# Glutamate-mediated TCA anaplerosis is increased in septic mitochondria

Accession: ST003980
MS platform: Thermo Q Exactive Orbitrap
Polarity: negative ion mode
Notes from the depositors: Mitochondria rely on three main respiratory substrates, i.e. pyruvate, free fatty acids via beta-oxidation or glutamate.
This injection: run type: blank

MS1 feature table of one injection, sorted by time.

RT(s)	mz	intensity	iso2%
1928	267.245	1.4e5	-
1930	512.445	2.3e5	-
1930	407.312	1.6e5	-
1930	549.465	1.3e5	-
1930	413.272	1.2e5	-
1931	301.218	6.2e5	-
1931	299.271	2.9e5	-
1931	393.296	2.4e5	-
1931	826.594	1.7e5	-
1931	554.456	1.5e5	-
1931	600.497	1.4e5	-
1931	817.500	6.3e5	-
1931	213.075	1.6e5	-
1933	355.297	1.4e6	-
1933	346.287	5.8e5	-
1933	814.558	3.6e5	-
1933	381.206	3.5e5	-
1933	397.381	1.9e5	-
1933	499.413	1.6e5	-
1933	724.517	1.5e5	-
1934	572.466	1.4e6	-
1934	457.402	1.3e6	-
1934	631.477	4.2e5	-
1934	794.504	2.2e5	-
1934	433.358	2.1e5	-
1934	645.493	1.8e5	-
1934	818.503	3.3e5	-
1934	745.562	1.6e5	-
1934	213.075	1.5e5	-
1934	422.376	1.4e5	-
1935	277.218	1.3e6	-
1935	98.061	3.4e5	-
1935	325.276	1.7e5	-
1935	473.284	2.1e6	5
1935	297.244	5.1e5	-
1936	573.469	4.4e5	-
1936	548.421	3.6e5	-
1936	327.302	1.9e5	-
1936	485.434	1.8e5	-
1937	500.322	1.6e5	-
